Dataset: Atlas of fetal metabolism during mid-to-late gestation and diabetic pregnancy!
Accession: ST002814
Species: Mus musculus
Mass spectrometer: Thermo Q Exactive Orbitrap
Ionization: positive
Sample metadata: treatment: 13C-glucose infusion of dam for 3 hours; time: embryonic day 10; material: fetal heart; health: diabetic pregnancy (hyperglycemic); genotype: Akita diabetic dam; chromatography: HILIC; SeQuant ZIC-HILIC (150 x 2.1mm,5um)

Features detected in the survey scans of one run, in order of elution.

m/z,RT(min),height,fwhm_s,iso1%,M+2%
190.0830,4.83,5.0e4,28,-,-
177.0867,4.83,3.6e4,41,-,-
371.2381,4.83,2.4e4,35,-,-
111.0448,4.83,2.3e4,32,-,-
226.1193,4.83,2.0e4,51,-,-
202.1193,4.83,2.0e4,19,-,-
146.1656,4.83,1.7e4,38,-,-
214.1271,4.83,1.7e4,41,-,-
185.0678,4.83,1.6e4,19,-,-
676.2108,4.88,7.6e4,38,46,-
262.1293,4.88,5.3e4,32,-,-
127.0733,4.88,5.3e4,28,-,-
319.0553,4.88,5.2e4,29,-,-
286.0972,4.88,3.9e4,16,-,-
161.0925,4.88,3.6e4,41,-,-
236.0735,4.88,3.6e4,156,-,-
164.0571,4.88,3.4e4,22,-,-
127.0619,4.88,3.2e4,54,-,-
413.1417,4.88,2.5e4,28,-,-
332.1861,4.88,2.0e4,38,-,-
333.1692,4.88,1.5e4,35,-,-
119.0839,4.93,2.6e5,35,-,-
118.0925,4.93,2.0e5,32,-,-
280.1397,4.93,1.7e5,28,-,-
204.1356,4.93,1.6e5,41,-,-
150.0524,4.93,9.3e4,26,-,-
118.1068,4.93,6.5e4,26,-,-
286.1599,4.93,4.6e4,28,-,-
118.1891,4.93,4.3e4,22,-,-
172.0407,4.93,4.2e4,13,-,-
211.0694,4.93,3.9e4,22,-,-
174.1493,4.93,3.6e4,32,-,-
118.1100,4.93,3.5e4,32,-,-
150.0329,4.93,3.4e4,13,-,-
117.9843,4.93,3.3e4,32,-,-
420.1988,4.93,2.3e4,60,-,-
176.1400,4.93,2.3e4,25,-,-
299.3061,4.93,2.2e4,76,-,-
325.1445,4.93,1.4e4,48,-,-
269.0886,4.99,3.0e5,35,15,5
154.0727,4.99,2.5e5,32,-,-
189.0876,4.99,2.4e5,35,12,-
361.1469,4.99,1.7e5,32,-,-
118.0812,4.99,1.7e5,22,-,-
104.0536,4.99,1.6e5,26,-,-
164.0923,4.99,1.5e5,47,-,-
291.0707,4.99,9.5e4,29,-,-
176.1287,4.99,9.2e4,38,-,-
151.0584,4.99,8.2e4,26,-,-
392.1492,4.99,6.2e4,38,-,-
112.0876,4.99,5.4e4,192,-,-
307.0444,4.99,4.2e4,25,-,-
388.1906,4.99,3.7e4,19,-,-
418.1397,4.99,3.4e4,26,-,-
248.0457,4.99,3.2e4,29,-,-
140.0459,4.99,3.1e4,47,-,-
249.1474,4.99,2.9e4,32,-,-
194.0231,4.99,2.6e4,19,-,-
118.0639,4.99,2.4e4,38,-,-
266.0888,4.99,2.2e4,57,-,-
416.0290,4.99,2.1e4,29,-,-
166.0981,4.99,2.0e4,57,-,-
118.1051,5.04,1.9e5,32,-,-
118.0955,5.04,1.4e5,35,-,-
187.1083,5.04,1.2e5,38,-,-
118.0671,5.04,8.8e4,19,-,-
150.1070,5.04,8.2e4,22,-,-
150.0638,5.04,5.6e4,26,-,-
150.0774,5.04,4.2e4,29,-,-
150.0846,5.04,3.6e4,13,-,-
765.2288,5.04,3.5e4,22,-,-
319.1159,5.04,3.5e4,29,-,-
251.1969,5.04,3.3e4,19,-,-
206.0953,5.04,1.7e4,16,-,-
118.0738,5.10,2.2e5,19,-,-
227.0797,5.10,1.5e5,19,11,-
243.0537,5.10,7.0e4,19,-,-
218.1030,5.10,6.6e4,35,-,-
491.2547,5.10,6.3e4,29,-,-
134.1587,5.10,5.4e4,23,-,-
150.0389,5.10,4.8e4,29,-,-
102.0557,5.10,4.4e4,63,-,-
473.1790,5.10,4.3e4,19,-,-
375.2034,5.10,3.0e4,13,-,-
135.1150,5.10,2.7e4,22,-,-
98.0972,5.10,2.6e4,26,-,-
434.3354,5.10,2.4e4,194,-,-
184.0611,5.10,2.1e4,69,-,-
134.1282,5.10,1.9e4,13,-,-
187.1812,5.10,1.8e4,16,-,-
168.0661,5.10,1.4e4,16,-,-
141.0299,5.15,2.0e5,35,-,-
116.1077,5.15,1.7e5,29,-,-
144.9826,5.15,9.4e4,258,-,-
140.0347,5.15,8.0e4,47,-,-
162.1129,5.15,7.6e4,41,-,-
409.1880,5.15,7.1e4,16,-,-
119.0167,5.15,6.6e4,22,-,-
144.0812,5.15,4.7e4,29,-,-
212.0650,5.15,3.9e4,25,-,-
227.0644,5.15,3.4e4,22,-,-
150.0342,5.15,3.4e4,16,-,-
159.0922,5.15,3.1e4,22,-,-
308.1609,5.15,1.9e4,13,-,-
363.1425,5.15,1.8e4,19,-,-
416.1859,5.20,1.6e5,19,20,-
146.0605,5.20,8.3e4,35,-,-
136.0431,5.20,6.3e4,22,-,-
339.0597,5.20,5.8e4,32,-,-
134.0763,5.20,5.1e4,32,-,-
150.0794,5.20,5.0e4,16,-,-
106.0506,5.20,4.9e4,26,-,-
134.1353,5.20,4.6e4,16,-,-
134.1009,5.20,3.5e4,32,-,-
113.0466,5.20,2.7e4,25,-,-
159.0769,5.20,2.6e4,82,-,-
117.1029,5.20,2.4e4,29,-,-
362.1500,5.20,2.2e4,26,-,-
401.2486,5.20,2.2e4,194,-,-
242.1142,5.20,2.1e4,16,-,-
172.0609,5.20,1.8e4,26,-,-
205.0188,5.20,1.6e4,16,-,-
315.1591,5.26,2.1e5,92,13,-
173.1290,5.26,3.3e4,70,-,-
248.1136,5.26,2.1e4,41,-,-
201.0872,5.31,1.3e5,47,-,-
205.0827,5.31,1.3e5,29,-,-
327.0087,5.31,8.2e4,50,-,-
130.1596,5.31,4.9e4,28,-,-
428.0820,5.31,4.9e4,13,-,-
184.0723,5.31,4.7e4,31,-,-
212.1394,5.31,4.5e4,50,-,-
538.0974,5.31,4.5e4,35,-,-
455.1819,5.31,3.9e4,28,-,-
483.1208,5.31,3.5e4,19,-,-
134.1341,5.31,2.4e4,32,-,-
194.0489,5.36,2.9e5,29,8,-
258.1204,5.36,1.9e5,28,12,-
261.1452,5.36,1.7e5,31,-,-
213.1239,5.36,1.4e5,82,-,-
212.1063,5.36,1.1e5,47,-,-
301.0121,5.36,9.6e4,38,-,-
217.1189,5.36,8.3e4,38,-,-
86.0609,5.36,7.1e4,54,-,-
226.0750,5.36,7.0e4,25,-,-
336.0885,5.36,5.8e4,13,-,-
313.1764,5.36,5.4e4,235,-,-
275.1032,5.36,4.6e4,25,-,-
290.2696,5.36,4.3e4,325,-,-
261.0865,5.36,3.8e4,31,-,-
512.1004,5.36,3.5e4,38,-,-
400.0311,5.36,3.4e4,25,-,-
217.0689,5.36,2.8e4,19,-,-
605.0318,5.36,2.8e4,31,-,-
180.0872,5.36,2.7e4,31,-,-
182.0489,5.36,2.7e4,19,-,-
185.0564,5.36,2.6e4,16,-,-
342.2031,5.36,2.5e4,181,-,-
342.9827,5.36,2.1e4,22,-,-
207.1246,5.36,2.1e4,76,-,-
616.0745,5.36,2.1e4,35,-,-
230.1030,5.36,2.0e4,41,-,-
316.9864,5.36,2.0e4,40,-,-
186.1242,5.36,2.0e4,172,-,-
526.0580,5.36,1.9e4,25,-,-
249.0313,5.36,1.8e4,38,-,-
178.0360,5.36,1.8e4,57,-,-
446.0653,5.36,1.7e4,25,-,-
198.1132,5.36,1.6e4,41,-,-
157.0613,5.42,2.8e5,28,-,-
239.0088,5.42,2.7e5,28,-,-
409.0841,5.42,2.6e5,19,-,-
348.1427,5.42,2.3e5,22,13,-
645.1085,5.42,2.0e5,28,17,-
231.0983,5.42,1.6e5,25,16,-
501.0579,5.42,1.6e5,25,-,-
623.1248,5.42,1.6e5,22,-,-
232.0952,5.42,1.6e5,19,-,-
119.0709,5.42,1.5e5,28,-,-
246.1108,5.42,1.4e5,16,-,-
322.0533,5.42,1.3e5,25,-,-
295.1297,5.42,1.2e5,28,15,-
509.0438,5.42,1.0e5,25,-,-
390.1339,5.42,1.0e5,28,22,-
443.0549,5.42,9.7e4,16,-,-
412.1410,5.42,9.6e4,25,-,-
439.0550,5.42,9.4e4,25,-,-
408.0886,5.42,8.2e4,19,-,-
487.0616,5.42,8.1e4,19,-,-
469.0513,5.42,8.1e4,19,-,-
527.0546,5.42,8.0e4,31,-,-
82.9896,5.42,7.5e4,25,-,-
287.0162,5.42,6.6e4,25,-,-
838.2061,5.42,6.2e4,35,57,-
382.0936,5.42,6.1e4,25,-,-
212.1126,5.42,6.0e4,34,-,-
167.0457,5.42,5.8e4,34,-,-
430.0696,5.42,5.4e4,22,-,-
634.1698,5.42,4.9e4,28,-,-
450.0975,5.42,4.3e4,28,-,-
266.1242,5.42,4.3e4,28,-,-
116.1441,5.42,4.3e4,22,-,-
320.1113,5.42,4.2e4,16,-,-
406.1829,5.42,4.2e4,34,-,-
656.1506,5.42,3.9e4,31,-,-
630.1154,5.42,3.5e4,19,-,-
512.1478,5.42,3.4e4,19,-,-
246.1343,5.42,3.2e4,38,-,-
461.1907,5.42,3.2e4,16,-,-
154.0504,5.42,3.0e4,35,-,-
609.1298,5.42,2.9e4,13,-,-
439.1849,5.42,2.7e4,13,-,-
321.0564,5.42,2.7e4,19,-,-
221.0928,5.42,2.6e4,28,-,-
468.0548,5.42,2.5e4,13,-,-
168.0694,5.42,2.5e4,139,-,-
305.0269,5.42,2.4e4,19,-,-
193.1343,5.42,2.1e4,165,-,-
508.0472,5.42,2.1e4,22,-,-
486.0657,5.42,2.1e4,16,-,-
290.0731,5.42,2.0e4,13,-,-
182.1029,5.42,2.0e4,19,-,-
172.1701,5.42,1.7e4,28,-,-
288.1449,5.42,1.7e4,28,-,-
431.0660,5.47,2.2e5,22,17,-
72.0817,5.47,1.8e5,9,-,-
816.2238,5.47,1.5e5,28,54,17
212.0851,5.47,1.5e5,50,-,-
631.1122,5.47,1.4e5,22,28,-
201.0822,5.47,1.3e5,22,-,-
212.1274,5.47,1.3e5,37,-,-
200.9770,5.47,1.2e5,28,-,-
213.0950,5.47,9.7e4,41,-,-
160.0610,5.47,8.6e4,25,-,-
101.0605,5.47,7.6e4,28,-,-
165.0317,5.47,7.1e4,28,-,-
212.1053,5.47,6.1e4,44,-,-
653.0940,5.47,5.3e4,28,-,-
201.0141,5.47,5.1e4,28,-,-
642.1549,5.47,4.5e4,22,-,-
201.0709,5.47,4.3e4,22,-,-
661.0813,5.47,4.0e4,22,-,-
483.0475,5.47,3.9e4,25,-,-
160.9671,5.47,3.4e4,25,-,-
839.1354,5.47,3.3e4,16,-,-
183.0424,5.47,3.1e4,25,-,-
667.0896,5.47,3.1e4,28,-,-
201.0381,5.47,2.9e4,25,-,-
587.0214,5.47,2.9e4,28,-,-
861.1191,5.47,2.9e4,22,-,-
461.0365,5.47,2.9e4,28,-,-
264.0489,5.47,2.8e4,28,-,-
845.1429,5.47,2.6e4,19,-,-
241.0069,5.47,2.5e4,19,-,-
227.0494,5.47,2.4e4,19,-,-
196.0811,5.47,2.4e4,37,-,-
425.0436,5.47,2.4e4,13,-,-
227.1145,5.47,2.3e4,47,-,-
274.1065,5.47,2.0e4,35,-,-
264.0614,5.47,1.9e4,28,-,-
731.0702,5.47,1.6e4,25,-,-
421.2017,5.47,1.4e4,25,-,-
526.1635,5.52,1.6e5,19,26,-
282.1204,5.52,1.3e5,25,-,-
201.0220,5.52,1.3e5,25,-,-
201.1305,5.52,8.0e4,15,-,-
639.0925,5.52,5.6e4,25,-,-
212.0536,5.52,4.9e4,50,-,-
212.0738,5.52,4.5e4,60,-,-
525.1672,5.52,4.0e4,15,-,-
418.1652,5.52,3.7e4,25,-,-
308.0918,5.52,3.4e4,38,-,-
447.0396,5.52,3.3e4,19,-,-
192.0873,5.52,3.3e4,31,-,-
201.0762,5.52,2.6e4,16,-,-
277.2000,5.52,2.3e4,191,-,-
318.1568,5.52,2.2e4,15,-,-
231.1240,5.52,2.0e4,22,-,-
203.1033,5.52,2.0e4,38,-,-
71.0495,5.52,2.0e4,15,-,-
79.5323,5.52,1.9e4,12,-,-
422.1837,5.52,1.8e4,22,-,-
199.1701,5.52,1.8e4,63,-,-
215.1033,5.52,1.7e4,44,-,-
168.1237,5.52,1.4e4,38,-,-
396.1096,5.57,2.9e5,19,10,-
422.1060,5.57,1.6e5,22,16,-
212.0874,5.57,1.4e5,31,-,-
212.0622,5.57,1.3e5,44,-,-
518.1777,5.57,1.2e5,19,19,-
445.0622,5.57,1.2e5,38,-,-
222.0979,5.57,9.4e4,35,-,-
529.2207,5.57,9.2e4,15,-,-
604.1409,5.57,4.2e4,19,-,-
410.0881,5.57,4.0e4,25,-,-
178.1079,5.57,3.6e4,54,-,-
212.1152,5.57,3.4e4,57,-,-
196.0975,5.57,3.0e4,25,-,-
320.1712,5.57,3.0e4,25,-,-
420.1268,5.57,2.8e4,22,-,-
512.1673,5.57,2.5e4,19,-,-
500.2980,5.57,2.4e4,12,-,-
213.1129,5.57,2.4e4,38,-,-
286.1153,5.57,2.4e4,31,-,-
186.0768,5.57,2.3e4,60,-,-
167.1548,5.57,1.8e4,16,-,-
198.1244,5.57,1.7e4,50,-,-
616.1784,5.62,2.2e5,112,-,-
282.0839,5.62,1.9e5,28,14,-
118.0526,5.62,1.5e5,12,-,-
206.1394,5.62,1.5e5,25,-,-
175.0719,5.62,1.3e5,25,-,-
212.0132,5.62,1.2e5,40,-,-
118.1021,5.62,1.2e5,19,-,-
118.0824,5.62,1.2e5,19,-,-
278.1241,5.62,1.1e5,22,23,-
356.2187,5.62,1.0e5,22,17,-
224.1135,5.62,1.0e5,34,-,-
341.1748,5.62,1.0e5,22,-,-
212.1797,5.62,7.3e4,25,-,-
189.1129,5.62,5.4e4,22,-,-
317.9809,5.62,4.5e4,15,-,-
238.1079,5.62,4.3e4,50,-,-
306.1921,5.62,4.0e4,12,-,-
421.1096,5.62,3.8e4,15,-,-
500.0834,5.62,3.8e4,19,-,-
327.1227,5.62,3.8e4,12,-,-
212.1093,5.62,3.6e4,25,-,-
171.1018,5.62,3.5e4,28,-,-
497.2035,5.62,3.5e4,28,-,-
118.0951,5.62,3.5e4,16,-,-
84.0817,5.62,3.4e4,25,-,-
155.0568,5.62,3.2e4,22,-,-
292.1511,5.62,3.1e4,12,-,-
244.1187,5.62,2.9e4,168,-,-
235.1294,5.62,2.8e4,12,-,-
408.1096,5.62,2.8e4,12,-,-
111.0213,5.62,2.4e4,16,-,-
339.1775,5.62,2.2e4,15,-,-
260.1137,5.62,2.1e4,19,-,-
252.1197,5.62,1.6e4,12,-,-
210.0438,5.67,1.9e5,28,-,-
212.1311,5.67,1.2e5,16,-,-
352.1719,5.67,7.6e4,16,-,-
235.0931,5.67,6.9e4,22,-,-
155.0108,5.67,6.3e4,28,-,-
269.1364,5.67,5.3e4,12,-,-
216.1237,5.67,4.7e4,28,-,-
272.0900,5.67,4.2e4,12,-,-
284.1441,5.67,3.1e4,22,-,-
404.9863,5.67,3.1e4,47,-,-
172.0374,5.67,3.0e4,22,-,-
164.0744,5.67,2.3e4,19,-,-
238.1291,5.67,2.1e4,38,-,-
103.0510,5.67,2.0e4,15,-,-
578.1790,5.67,2.0e4,12,-,-
277.0861,5.67,1.8e4,15,-,-
188.0923,5.72,2.4e5,28,14,26
358.1075,5.72,1.8e5,31,18,-
118.0505,5.72,1.6e5,22,-,-
118.1204,5.72,1.1e5,25,-,-
212.1760,5.72,8.0e4,41,-,-
100.0401,5.72,7.8e4,22,-,-
733.2526,5.72,5.1e4,41,50,-
192.1237,5.72,3.8e4,25,-,-
589.2220,5.72,3.4e4,22,-,-
257.0749,5.72,2.9e4,28,-,-
194.1029,5.78,1.4e5,25,-,-
394.0936,5.78,9.3e4,15,-,-
245.0167,5.78,7.7e4,50,-,-
270.0744,5.78,5.7e4,15,-,-
187.0719,5.78,2.3e4,18,-,-
260.0923,5.78,1.9e4,22,-,-
192.1600,5.83,2.3e5,19,-,-
267.1206,5.83,2.1e5,19,14,-
201.1603,5.83,7.3e4,12,-,-
420.0901,5.83,5.6e4,19,-,-
350.1564,5.83,5.5e4,16,-,-
602.3622,5.83,5.2e4,12,-,-
337.1609,5.83,3.2e4,19,-,-
498.0673,5.83,2.8e4,16,-,-
90.0922,5.83,2.6e4,192,-,-
203.1841,5.83,1.8e4,60,-,-
400.1158,5.88,2.4e5,25,14,-
203.1397,5.88,6.0e4,25,-,-
416.0894,5.88,3.5e4,25,-,-
233.1138,5.88,3.3e4,12,-,-
190.0505,5.88,2.6e4,56,-,-
360.0798,5.88,2.3e4,12,-,-
456.1045,5.88,2.1e4,22,-,-
170.1181,5.88,2.1e4,31,-,-
189.1238,5.93,2.4e5,25,8,-
731.2419,5.93,2.0e5,29,57,-
482.1561,5.93,1.7e5,28,23,-
354.2029,5.93,1.1e5,38,-,-
617.1817,5.93,1.0e5,110,-,-
376.1180,5.93,6.9e4,34,-,-
309.1483,5.93,6.7e4,29,-,-
120.0847,5.93,5.7e4,25,-,-
325.1069,5.93,4.9e4,16,-,-
